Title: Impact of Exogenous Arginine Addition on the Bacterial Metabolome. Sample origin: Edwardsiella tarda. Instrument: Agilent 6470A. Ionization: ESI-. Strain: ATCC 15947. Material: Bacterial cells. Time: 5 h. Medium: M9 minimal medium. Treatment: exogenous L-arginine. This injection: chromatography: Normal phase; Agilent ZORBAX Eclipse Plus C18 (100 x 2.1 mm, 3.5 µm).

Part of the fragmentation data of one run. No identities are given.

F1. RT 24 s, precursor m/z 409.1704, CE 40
56.927 18
131.175 16
168.083 14
219.792 100
223.141 15
237.839 17
274.072 18

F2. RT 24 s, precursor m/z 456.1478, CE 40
51.535 17
53.696 21
58.763 16
70.940 19
99.466 17
139.044 17
220.840 100

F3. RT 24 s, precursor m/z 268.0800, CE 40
86.900 62
97.038 43
130.879 51
220.845 48
224.792 100
224.818 44
245.960 55

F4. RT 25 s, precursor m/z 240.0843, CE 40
63.317 26
70.773 23
96.331 22
220.016 100
220.042 53
224.028 25
238.459 25

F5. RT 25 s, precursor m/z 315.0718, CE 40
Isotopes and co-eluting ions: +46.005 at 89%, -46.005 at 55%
221.460 63
221.485 100

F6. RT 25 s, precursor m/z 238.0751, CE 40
128.029 11
164.898 13
223.028 100
224.792 18

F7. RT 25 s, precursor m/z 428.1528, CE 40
81.970 48
128.460 37
152.059 39
222.353 100
262.855 41

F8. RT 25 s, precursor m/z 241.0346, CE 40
74.997 97
87.118 100

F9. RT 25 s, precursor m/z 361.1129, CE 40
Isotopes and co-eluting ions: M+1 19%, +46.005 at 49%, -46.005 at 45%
86.072 67
224.802 100
246.809 88
333.277 75

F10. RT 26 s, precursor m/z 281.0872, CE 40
91.009 34
130.858 30
163.131 37
208.213 34
223.121 100

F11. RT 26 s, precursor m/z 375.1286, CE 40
52.185 15
59.813 14
90.118 14
152.342 16
219.307 100
229.856 15
247.198 16

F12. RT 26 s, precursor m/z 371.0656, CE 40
61.979 22
74.976 23
149.008 37
223.027 100

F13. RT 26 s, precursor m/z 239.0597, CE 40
179.974 9
220.780 62
223.028 100

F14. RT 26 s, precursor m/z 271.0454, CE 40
51.953 24
74.983 21
221.104 100

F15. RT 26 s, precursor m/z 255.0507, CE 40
177.042 100

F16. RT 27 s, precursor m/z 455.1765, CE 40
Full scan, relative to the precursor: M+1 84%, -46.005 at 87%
55.172 45
58.170 51
72.404 48
97.550 55
100.487 46
158.760 54
218.449 54
218.500 100
224.782 74
224.803 60

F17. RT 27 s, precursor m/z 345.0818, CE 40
55.213 31
78.500 33
86.417 41
103.362 28
108.400 29
151.825 29
192.576 41
223.214 100

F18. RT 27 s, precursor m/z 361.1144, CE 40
60.039 15
84.271 12
119.998 12
174.605 12
219.301 100

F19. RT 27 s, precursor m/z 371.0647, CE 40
69.170 19
84.694 16
106.680 18
147.281 17
149.009 27
220.329 100
223.027 83
361.126 18

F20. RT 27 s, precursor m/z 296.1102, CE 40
64.997 62
65.001 66
149.009 100
224.786 85
224.807 100

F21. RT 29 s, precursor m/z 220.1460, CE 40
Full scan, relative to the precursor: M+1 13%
148.052 4
205.123 24
206.127 1
220.146 100

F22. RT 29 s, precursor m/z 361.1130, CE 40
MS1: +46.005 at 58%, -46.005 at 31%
110.073 54
197.174 66
224.796 100
289.886 57
298.286 57
314.739 54
327.969 60
332.804 63
347.117 69

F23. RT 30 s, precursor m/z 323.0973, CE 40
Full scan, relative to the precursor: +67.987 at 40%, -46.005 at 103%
102.855 50
196.034 46
219.893 52
224.778 51
224.798 100

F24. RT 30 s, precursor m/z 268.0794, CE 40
83.013 18
161.076 21
221.217 100

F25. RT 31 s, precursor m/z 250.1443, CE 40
113.023 19
224.792 29
225.865 15
250.145 100

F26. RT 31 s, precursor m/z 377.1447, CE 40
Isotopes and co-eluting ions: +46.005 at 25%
78.888 52
79.018 67
219.213 63
219.231 65
224.786 100

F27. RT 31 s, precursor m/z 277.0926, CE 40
53.267 17
54.680 16
70.743 16
75.299 17
80.518 15
88.183 14
99.217 15
108.928 17
129.559 14
154.559 14
220.330 100

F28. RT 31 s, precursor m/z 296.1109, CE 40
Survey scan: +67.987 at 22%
53.925 62
149.009 100
224.784 99
224.806 63
264.986 70

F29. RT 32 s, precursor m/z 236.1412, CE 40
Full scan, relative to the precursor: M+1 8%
84.050 8
86.938 6
88.126 7
118.073 8
151.076 24
220.205 28
220.231 15
221.118 18
236.141 100

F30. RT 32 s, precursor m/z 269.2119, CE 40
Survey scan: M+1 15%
223.804 19
223.826 14
269.212 100

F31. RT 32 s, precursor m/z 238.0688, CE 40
97.999 13
113.023 100
173.045 13
183.889 13
200.831 15
205.073 13
222.758 40
223.030 12

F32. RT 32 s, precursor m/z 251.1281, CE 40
113.024 31
204.765 30
221.790 100
229.287 28
251.129 89

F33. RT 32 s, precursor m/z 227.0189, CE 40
220.908 100

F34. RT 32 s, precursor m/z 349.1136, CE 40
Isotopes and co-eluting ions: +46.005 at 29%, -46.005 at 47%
55.581 43
69.758 50
112.933 45
139.860 43
219.568 53
224.795 100

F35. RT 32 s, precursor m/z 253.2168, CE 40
77.022 13
116.873 12
253.217 100

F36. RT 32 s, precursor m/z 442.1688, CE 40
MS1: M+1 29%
114.012 94
176.845 100
300.961 99
315.315 95

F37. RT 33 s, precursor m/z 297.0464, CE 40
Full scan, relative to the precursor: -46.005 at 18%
76.100 10
149.009 36
173.116 11
219.781 61
264.985 28
297.047 100

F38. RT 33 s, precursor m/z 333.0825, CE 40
72.928 23
108.937 29
124.028 22
222.238 100

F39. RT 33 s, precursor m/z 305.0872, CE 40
51.922 55
133.869 51
160.932 60
166.028 60
220.172 59
224.802 100
241.154 57

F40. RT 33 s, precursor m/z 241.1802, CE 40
168.990 28
217.220 29
219.109 36
221.828 99
225.024 42
241.181 100

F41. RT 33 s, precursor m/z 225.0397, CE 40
112.079 92
121.849 100
140.121 82
144.122 91
148.113 84

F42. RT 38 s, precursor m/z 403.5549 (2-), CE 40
78.958 100
96.968 7
102.948 11
134.046 34
145.940 4
146.937 11
158.925 10
190.928 6
218.385 19
267.233 5
336.030 4
382.551 6
403.555 14
728.158 6

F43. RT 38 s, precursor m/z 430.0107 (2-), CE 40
78.958 100
99.924 5
219.895 17
781.068 6

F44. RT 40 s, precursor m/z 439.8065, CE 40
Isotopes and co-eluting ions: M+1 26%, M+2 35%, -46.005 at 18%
87.626 33
99.924 90
118.106 27
133.330 29
138.577 28
213.687 27
221.531 100

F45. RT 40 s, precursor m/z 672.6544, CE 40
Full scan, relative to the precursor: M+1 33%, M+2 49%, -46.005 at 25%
66.900 56
146.939 100
232.196 55
334.127 56
389.464 60
513.080 63

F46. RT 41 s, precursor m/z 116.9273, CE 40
73.028 1
99.925 18
100.925 2
116.928 100

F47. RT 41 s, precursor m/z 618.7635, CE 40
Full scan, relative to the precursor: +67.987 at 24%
57.893 23
102.947 53
146.937 100
190.927 83
224.803 35
224.825 26
298.780 23
336.857 27
370.698 27
513.365 23

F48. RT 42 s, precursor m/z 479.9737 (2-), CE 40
69.985 31
78.958 60
99.924 90
102.947 73
109.500 33
134.046 79
144.942 45
146.937 76
188.931 59
190.928 76
205.860 43
218.295 35
218.331 88
224.796 41
224.818 44
277.791 50
367.731 34
435.964 100

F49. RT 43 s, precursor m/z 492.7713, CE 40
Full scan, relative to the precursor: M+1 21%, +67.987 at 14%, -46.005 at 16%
68.034 11
70.004 12
78.958 11
106.950 12
166.005 13
206.850 12
219.252 100
314.758 13
336.803 22
374.164 12
424.783 15
482.251 12

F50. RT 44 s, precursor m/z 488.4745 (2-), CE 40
78.958 58
92.763 31
99.925 49
102.947 75
134.045 73
146.938 100
163.743 39
190.927 85
207.062 42
221.583 98
231.790 32
330.780 46
364.785 43
435.461 51
460.774 41
578.243 39
651.287 42
942.759 39

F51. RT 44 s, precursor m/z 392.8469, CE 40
74.027 42
99.925 100
146.882 60
190.871 47
219.051 47
219.093 77
224.791 55
224.814 93
267.167 41
278.853 92
306.124 45
371.404 38

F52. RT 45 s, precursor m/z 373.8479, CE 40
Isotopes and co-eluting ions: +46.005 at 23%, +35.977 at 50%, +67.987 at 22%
99.925 100
261.870 67
305.859 63

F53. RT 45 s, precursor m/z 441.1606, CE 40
71.998 33
99.924 100
224.814 52
283.802 46
356.779 53
394.749 40

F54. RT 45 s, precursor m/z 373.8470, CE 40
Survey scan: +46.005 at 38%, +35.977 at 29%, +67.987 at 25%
99.924 17
106.996 14
148.164 15
196.940 14
199.850 21
218.248 100
218.275 52
305.863 18

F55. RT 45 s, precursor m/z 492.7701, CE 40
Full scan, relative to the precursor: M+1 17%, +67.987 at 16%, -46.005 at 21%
54.616 9
59.543 9
87.456 9
90.351 9
218.415 100
336.802 18
424.780 13
443.812 13

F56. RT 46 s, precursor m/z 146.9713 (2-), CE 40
58.958 17
87.924 57
90.932 5
102.948 100
103.919 5
105.934 5
123.945 5
219.225 8

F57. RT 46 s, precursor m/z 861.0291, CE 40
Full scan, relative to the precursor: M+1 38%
87.050 41
117.920 43
224.799 69
255.032 42
262.002 57
310.823 60
324.802 100
788.930 52
822.047 49
861.038 72

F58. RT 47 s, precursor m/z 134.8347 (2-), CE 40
134.833 100
219.229 80

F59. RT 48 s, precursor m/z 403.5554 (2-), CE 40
78.958 100
99.924 35
102.947 12
134.046 30
140.045 6
146.937 14
158.923 10
190.930 15
199.850 18
215.846 8
218.380 30
218.407 37
221.781 7
257.855 14
267.234 20
382.551 11
403.555 19
520.569 6

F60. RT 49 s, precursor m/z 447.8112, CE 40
99.924 100
190.919 32
199.850 47
267.787 39
297.828 30
364.336 31
384.325 33
401.810 51

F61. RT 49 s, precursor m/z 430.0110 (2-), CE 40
78.958 100
223.223 6
223.248 6
781.072 8

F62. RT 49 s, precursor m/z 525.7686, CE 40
65.098 13
99.924 19
172.964 16
219.230 100
307.857 24
386.062 16
412.487 17

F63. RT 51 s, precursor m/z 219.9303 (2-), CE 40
80.607 17
87.924 57
99.925 47
103.919 100
129.866 73
129.946 22
130.943 25
161.856 81
175.862 29
179.130 17
184.876 20
190.850 25
191.845 39
254.387 15
358.075 18

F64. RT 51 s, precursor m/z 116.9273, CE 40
99.925 18
100.925 1
116.928 100

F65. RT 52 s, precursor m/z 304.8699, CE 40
74.953 41
87.924 35
99.924 30
101.924 44
102.948 31
103.919 63
114.988 20
118.943 90
130.943 22
130.983 69
146.938 20
158.977 100
162.933 63
174.955 30
191.866 22
215.866 28
246.812 37
260.879 28

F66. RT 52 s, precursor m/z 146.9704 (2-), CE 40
58.958 15
87.924 55
90.932 10
102.947 100
103.919 6
105.935 5
123.945 5

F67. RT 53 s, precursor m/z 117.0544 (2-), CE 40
99.925 100
100.925 8

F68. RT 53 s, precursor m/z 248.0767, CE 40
87.924 41
92.919 70
99.924 100
100.925 37
103.919 69
135.912 33
136.908 85
179.935 32
180.898 45
181.897 69
191.934 26
201.880 44
215.048 24

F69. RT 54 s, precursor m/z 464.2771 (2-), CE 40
65.978 12
78.958 16
99.924 29
109.344 13
134.820 12
146.959 13
201.359 14
218.189 99
218.216 47
254.677 16
267.232 100
279.770 16
283.800 34
464.278 43
810.409 13

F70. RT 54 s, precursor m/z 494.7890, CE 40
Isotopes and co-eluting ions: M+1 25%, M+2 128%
52.900 14
85.000 14
90.112 17
99.925 41
102.947 33
118.942 24
220.256 100

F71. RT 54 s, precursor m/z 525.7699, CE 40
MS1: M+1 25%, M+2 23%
217.903 34
218.022 34
218.060 100
224.822 46
248.245 32
307.855 49
443.056 43

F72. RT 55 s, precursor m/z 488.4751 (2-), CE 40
78.958 33
99.924 47
102.694 25
102.948 46
125.288 27
134.046 55
136.908 25
146.937 64
192.889 27
221.605 36
221.628 100
231.365 25
290.436 30
419.565 28
435.461 45
497.901 26
642.265 28
743.905 27

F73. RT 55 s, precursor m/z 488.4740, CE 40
78.958 67
92.918 67
99.924 79
102.947 66
103.919 53
134.046 100
136.907 85
146.938 72
171.070 58

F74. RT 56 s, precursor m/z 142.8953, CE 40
52.976 50
75.008 99
98.906 100
99.925 50
113.925 58
128.011 54
